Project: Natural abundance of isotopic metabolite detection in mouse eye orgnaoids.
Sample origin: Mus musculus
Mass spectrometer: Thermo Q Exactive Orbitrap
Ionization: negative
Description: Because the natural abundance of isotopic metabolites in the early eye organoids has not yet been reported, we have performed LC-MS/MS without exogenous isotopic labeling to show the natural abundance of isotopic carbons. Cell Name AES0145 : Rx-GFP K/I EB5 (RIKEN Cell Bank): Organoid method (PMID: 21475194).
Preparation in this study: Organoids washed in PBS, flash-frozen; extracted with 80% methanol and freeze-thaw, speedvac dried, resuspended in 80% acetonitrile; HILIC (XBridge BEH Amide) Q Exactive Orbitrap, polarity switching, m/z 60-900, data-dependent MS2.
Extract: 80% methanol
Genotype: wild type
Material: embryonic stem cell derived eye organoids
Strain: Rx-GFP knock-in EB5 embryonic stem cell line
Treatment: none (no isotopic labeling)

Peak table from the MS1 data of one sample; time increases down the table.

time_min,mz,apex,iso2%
5.19,157.0515,6.6e4,-
5.19,141.0226,6.1e4,-
5.19,94.0305,4.9e4,-
5.19,145.0870,4.9e4,-
5.19,175.0623,4.9e4,-
5.19,177.0772,4.4e4,-
5.19,133.0407,4.4e4,-
5.19,90.0312,4.0e4,-
5.19,141.0664,4.0e4,-
5.19,130.0803,3.6e4,-
5.22,61.0199,6.1e5,-
5.22,168.0725,1.5e5,-
5.22,130.0509,1.2e5,-
5.22,168.0762,8.9e4,-
5.22,116.0628,7.9e4,-
5.22,126.0666,5.4e4,-
5.22,141.0217,4.5e4,-
5.25,127.0400,1.4e5,-
5.25,187.0974,6.7e4,-
5.25,281.1077,5.9e4,-
5.25,165.0669,5.6e4,-
5.25,116.0671,5.5e4,-
5.25,118.0297,5.5e4,-
5.25,285.1818,5.5e4,-
5.25,818.5957,5.1e4,-
5.25,227.0673,5.0e4,-
5.25,462.2573,4.7e4,-
5.25,180.1144,4.4e4,-
5.25,240.0804,4.4e4,-
5.25,120.0123,4.4e4,-
5.25,266.0434,4.2e4,-
5.25,816.5814,4.0e4,-
5.25,142.0872,3.8e4,-
5.25,791.5693,3.4e4,-
5.27,111.0199,7.4e5,-
5.27,130.0606,7.1e5,-
5.27,166.0510,5.6e5,-
5.27,124.0515,4.2e5,-
5.27,138.0560,3.5e5,-
5.27,149.0550,3.2e5,-
5.27,256.0824,2.6e5,-
5.27,118.0411,2.5e5,-
5.27,158.0458,2.4e5,-
5.27,151.0070,2.4e5,-
5.27,101.0249,2.1e5,-
5.27,122.0610,2.0e5,-
5.27,120.0567,2.0e5,-
5.27,136.0515,1.9e5,-
5.27,168.0587,1.8e5,-
5.27,139.0512,1.1e5,-
5.27,130.0822,1.0e5,-
5.27,227.2014,1.0e5,-
5.27,82.0413,9.9e4,-
5.27,134.0360,9.5e4,-
5.27,131.0444,9.2e4,-
5.27,130.0410,8.9e4,-
5.27,122.0357,8.2e4,-
5.27,159.0663,7.2e4,-
5.27,133.0519,7.1e4,-
5.27,179.0930,6.1e4,-
5.27,175.1183,6.0e4,-
5.27,172.0979,5.7e4,-
5.27,110.0246,5.4e4,-
5.27,173.0818,5.3e4,-
5.27,105.0460,5.2e4,-
5.27,172.1164,4.6e4,-
5.27,168.0782,4.6e4,-
5.27,112.0556,4.2e4,-
5.27,83.0504,4.1e4,-
5.27,149.0467,4.0e4,-
5.27,280.1601,4.0e4,-
5.27,234.0981,3.5e4,-
5.30,83.0253,6.6e5,-
5.30,119.0348,4.3e5,-
5.30,179.0560,4.1e5,-
5.30,74.0248,3.9e5,-
5.30,87.0456,2.9e5,-
5.30,89.0019,2.3e5,-
5.30,132.0566,2.2e5,-
5.30,250.0694,1.9e5,-
5.30,138.0672,1.7e5,-
5.30,223.0198,1.5e5,-
5.30,88.9359,1.5e5,-
5.30,148.0516,1.3e5,-
5.30,227.0866,1.1e5,-
5.30,172.0404,1.1e5,-
5.30,176.9810,1.0e5,-
5.30,196.0727,7.8e4,-
5.30,185.0818,7.4e4,-
5.30,168.2960,7.3e4,-
5.30,160.0615,7.1e4,-
5.30,463.2645,6.9e4,-
5.30,116.0457,6.4e4,-
5.30,108.0456,6.4e4,-
5.30,416.0222,5.9e4,-
5.30,177.1249,5.9e4,-
5.30,116.0254,5.8e4,-
5.30,157.0869,5.6e4,-
5.30,206.1006,5.4e4,-
5.30,86.0251,5.1e4,-
5.30,152.0717,5.1e4,-
5.30,127.0012,5.0e4,-
5.30,885.5568,4.7e4,-
5.30,167.8360,4.6e4,-
5.30,242.0861,4.6e4,-
5.30,784.5187,4.4e4,-
5.30,189.0773,3.9e4,-
5.30,170.1120,3.8e4,-
5.30,392.1934,3.8e4,-
5.30,151.0511,3.5e4,-
5.33,247.9925,4.0e5,-
5.33,168.0594,1.8e5,-
5.33,162.0771,1.6e5,-
5.33,236.9920,1.5e5,-
5.33,786.5355,1.0e5,-
5.33,258.0981,9.6e4,-
5.33,130.0827,9.6e4,-
5.33,94.9814,8.9e4,-
5.33,861.5568,8.5e4,-
5.33,90.0476,7.9e4,-
5.33,94.0395,6.7e4,-
5.33,161.0456,6.4e4,-
5.33,788.5494,5.5e4,-
5.33,156.0666,5.2e4,-
5.33,130.1266,4.9e4,-
5.33,883.5412,4.2e4,-
5.33,229.0202,4.1e4,-
5.33,310.0783,3.7e4,-
5.33,201.0768,3.6e4,-
5.33,760.5191,3.6e4,-
5.33,188.0930,3.4e4,-
5.36,168.0607,1.9e5,-
5.36,168.0741,1.8e5,-
5.36,169.0638,8.8e4,-
5.36,168.1250,8.7e4,-
5.36,130.0832,7.2e4,-
5.36,137.0243,3.6e4,-
5.41,89.0028,1.8e5,-
5.41,337.1405,1.4e5,-
5.41,116.0626,5.9e4,-
5.41,92.0380,4.5e4,-
5.44,285.1258,8.3e4,-
5.44,168.0095,6.7e4,-
5.44,215.0230,4.6e4,-
5.44,257.0860,3.9e4,-
5.44,116.0675,3.9e4,-
5.44,202.1084,3.6e4,-
5.47,147.0662,4.6e5,-
5.47,168.1263,6.8e4,-
5.47,299.0024,4.5e4,-
5.50,345.1264,2.7e5,-
5.59,90.0474,5.5e4,-
5.61,122.0245,4.8e4,-
5.61,582.3783,3.5e4,-
5.67,554.3478,4.9e4,-
5.67,480.3101,3.7e4,-
5.70,60.0171,5.0e5,-
5.70,116.0626,6.4e4,-
5.70,478.2935,6.1e4,-
5.73,74.0248,3.8e5,-
5.79,137.0832,1.5e5,-
5.79,89.0471,1.5e5,-
5.79,225.0991,3.4e4,-
5.88,116.9723,4.8e5,-
5.88,74.0248,4.0e5,-
5.88,135.9709,1.7e5,-
5.88,164.0352,1.6e5,-
5.88,118.9694,1.4e5,-
5.88,132.8677,1.1e5,-
5.88,263.0437,1.1e5,-
5.88,130.0507,8.9e4,-
5.88,194.0457,8.8e4,-
5.88,107.0456,7.7e4,-
5.88,130.0821,7.6e4,-
5.88,134.9433,6.8e4,-
5.88,116.0673,5.1e4,-
5.88,116.0456,4.7e4,-
5.88,203.0517,4.6e4,-
5.88,148.0710,4.0e4,-
5.88,141.0112,3.8e4,-
5.88,156.1030,3.7e4,-
5.88,188.0352,3.4e4,-
5.90,134.8946,5.7e5,-
5.90,197.8078,1.9e5,-
5.90,136.8915,1.7e5,-
5.90,201.0547,1.5e5,-
5.90,190.0369,6.6e4,-
5.90,135.8946,6.1e4,-
5.90,164.8360,5.3e4,-
5.90,137.0356,3.6e4,-
5.90,265.0409,3.3e4,-
5.93,221.0527,4.5e5,-
5.93,223.0498,1.3e5,-
5.93,123.9019,4.3e4,-
5.93,220.0494,3.3e4,-
5.96,106.0413,2.4e5,-
5.96,160.8419,1.8e5,-
5.96,162.8390,1.4e5,-
5.99,176.9810,3.0e5,-
5.99,89.0477,2.0e5,-
5.99,155.9110,1.8e5,71
5.99,178.9782,1.3e5,-
5.99,210.9315,1.0e5,-
5.99,166.8605,4.0e4,-
5.99,152.8835,3.9e4,-
5.99,343.0373,3.6e4,-
6.02,116.0628,6.6e4,-
6.05,89.0426,1.4e5,-
6.05,151.0612,8.6e4,-
6.05,92.0261,4.6e4,-
6.05,150.8865,4.2e4,-
6.08,60.0171,6.0e5,-
6.10,208.9345,3.3e5,-
6.10,312.9085,4.3e4,-
6.10,209.9340,3.9e4,-
6.13,70.9460,3.0e5,-
6.13,72.9431,1.9e5,-
6.19,73.0295,5.7e5,-
6.19,89.1133,2.4e5,-
6.19,130.0509,9.5e4,-
6.19,524.2987,5.2e4,-
6.22,74.0248,3.9e5,-
6.22,89.0435,1.5e5,-
6.22,89.0031,1.4e5,-
6.22,130.0827,6.3e4,-
6.25,130.9572,1.3e5,-
6.25,98.9677,8.9e4,-
6.28,102.0566,3.0e5,-
6.28,89.0466,2.0e5,-
6.28,89.0144,6.0e4,-
6.31,61.0204,3.4e5,-
6.31,115.0593,1.9e5,-
6.31,89.0437,1.6e5,-
6.31,597.3051,1.5e5,-
6.31,130.0923,8.1e4,-
6.31,599.3208,7.3e4,-
6.31,198.9542,6.5e4,-
6.31,116.0758,5.3e4,-
6.31,116.0678,5.1e4,-
6.31,116.0456,4.5e4,-
6.31,130.0473,3.5e4,-
6.31,177.9817,3.4e4,-
6.34,87.9731,4.1e5,-
6.34,279.0387,1.3e5,-
6.34,132.9463,1.1e5,-
6.34,130.0509,9.5e4,-
6.34,116.0627,7.7e4,-
6.34,184.0381,6.2e4,-
6.34,330.9190,3.4e4,-
6.34,180.9315,3.4e4,-
6.40,110.8989,7.5e5,-
6.40,130.0823,6.7e4,-
6.43,135.0312,3.0e5,-
6.43,243.0619,3.4e4,-
6.45,152.9365,3.5e5,-
6.45,154.9336,2.5e5,-
6.45,251.0783,1.4e5,-
6.45,135.0505,6.6e4,-
6.45,173.0042,6.3e4,-
6.45,281.0358,4.1e4,-
6.45,192.9585,3.9e4,-
6.45,480.6582,3.5e4,-
6.45,171.0079,3.4e4,-
6.48,148.8637,3.8e4,-
6.51,578.2590,1.6e5,-
6.51,411.1080,5.7e4,-
6.51,287.0551,5.5e4,-
6.51,74.0329,4.3e4,-
6.54,74.0248,2.5e5,-
6.54,132.9542,4.5e4,-
6.54,551.3271,4.2e4,-
6.57,89.0221,6.3e5,-
6.62,88.9358,1.9e5,-
6.68,89.0470,3.7e5,-
6.68,89.0157,1.4e5,-
6.68,130.0509,1.1e5,-
6.68,198.9344,4.2e4,-
6.71,641.0002,4.9e4,-
6.74,641.6665,6.3e4,-
6.74,692.0092,5.3e4,-
6.74,605.6633,3.6e4,-
6.76,89.0019,4.3e5,-
6.79,130.0606,1.3e5,-
6.82,836.5161,4.7e4,-
6.85,89.0158,2.2e5,-
6.85,835.3479,6.3e4,-
6.88,144.9699,4.2e5,-
6.88,108.9196,2.0e5,-
6.88,106.9230,1.9e5,-
6.88,331.4798,1.8e5,-
6.88,838.0146,1.7e5,-
6.88,94.9912,1.0e5,-
6.88,640.3342,5.9e4,-
6.88,202.0583,5.2e4,-
6.88,96.9883,5.2e4,-
6.88,146.9670,4.5e4,-
6.88,425.6573,4.4e4,-
6.88,595.4986,4.3e4,-
6.88,178.9495,4.1e4,-
6.90,356.9830,2.9e5,-
6.90,460.9921,1.3e5,-
6.90,435.4893,9.5e4,-
6.90,436.4875,9.0e4,-
6.90,426.3226,6.3e4,-
6.90,783.6768,4.6e4,-
6.90,429.6506,4.4e4,-
6.90,623.9987,4.1e4,-
6.93,89.0481,3.0e5,-
6.93,89.0463,2.0e5,-
6.93,500.3217,1.3e5,-
6.93,697.3347,9.2e4,-
6.93,110.9167,6.9e4,-
6.93,444.6554,6.4e4,-
6.93,516.9912,4.4e4,-
6.93,463.6554,4.0e4,-
6.93,464.3196,3.9e4,-
6.96,410.9848,9.1e4,-
6.96,552.6585,6.5e4,-
6.96,838.5128,6.3e4,-
6.96,677.6700,5.8e4,-
6.96,518.6547,5.6e4,-
6.96,352.9890,5.0e4,-
6.96,380.4890,4.2e4,-
6.96,622.0016,4.0e4,-
6.96,443.3243,3.7e4,-
6.99,328.4843,2.7e5,-
6.99,498.9900,1.7e5,-
6.99,382.4862,1.5e5,-
6.99,490.4889,1.1e5,-
6.99,461.9906,1.1e5,-
6.99,692.6739,8.5e4,-
6.99,659.3337,7.9e4,-
6.99,491.4874,6.7e4,-
6.99,513.9955,4.2e4,-
7.01,197.9731,5.5e5,-
7.01,329.4828,4.0e5,-
7.01,330.4813,2.9e5,-
7.01,248.9791,2.7e5,-
7.01,303.9795,2.3e5,-
7.01,462.9891,2.1e5,-
7.01,463.9875,1.7e5,-
7.01,250.9761,1.7e5,-
7.01,515.9919,1.4e5,-
7.01,199.9701,1.1e5,-
7.01,299.9855,1.1e5,-
7.01,497.6587,1.1e5,-
7.01,732.0040,8.2e4,-
7.01,501.6529,7.7e4,-
7.01,551.9916,6.8e4,-
7.01,446.6533,6.4e4,-
7.01,492.4864,6.3e4,-
7.01,385.4815,5.9e4,-
7.01,553.3247,5.7e4,-
7.01,91.9418,4.9e4,-
7.01,447.3189,4.7e4,-
7.01,300.9835,4.6e4,-
7.01,333.4770,4.5e4,-
7.01,597.4947,4.5e4,-
7.01,596.4971,4.5e4,-
7.01,766.0114,4.4e4,-
7.01,784.3442,4.0e4,-
7.01,153.9373,4.0e4,-
7.01,88.9124,3.9e4,-
7.01,541.4956,3.8e4,-
7.04,498.3243,2.0e5,-
7.04,693.3404,1.6e5,-
7.04,496.9932,9.9e4,-
7.04,428.3194,7.4e4,-
7.04,730.0070,7.3e4,-
7.04,677.0046,7.1e4,-
7.04,465.9845,6.0e4,-
7.04,678.3355,5.8e4,-
7.04,262.0598,5.7e4,-
7.04,482.6538,5.3e4,-
7.04,835.0145,3.6e4,-
7.04,555.3238,3.5e4,-
7.07,89.0472,5.9e5,-
7.07,696.6680,1.3e5,-
7.07,408.9875,1.3e5,-
7.07,837.3482,1.0e5,-
7.07,516.6578,9.3e4,-
7.07,481.3229,7.2e4,-
7.07,658.6683,6.9e4,-
7.07,839.3457,6.4e4,-
7.07,550.6610,4.6e4,-
7.07,326.4873,4.4e4,-
7.07,802.6765,4.2e4,-
7.07,587.3294,4.0e4,-
7.07,411.3159,3.9e4,-
7.07,514.6612,3.9e4,-
7.07,729.3408,3.6e4,-
7.10,89.0016,3.5e5,-
7.10,355.9845,2.5e5,-
7.10,354.9859,2.4e5,-
7.10,695.3367,2.1e5,-
7.10,409.9861,1.8e5,-
7.10,327.4857,1.5e5,-
7.10,499.6559,1.5e5,-
7.10,517.9894,1.1e5,-
7.10,353.9873,1.0e5,-
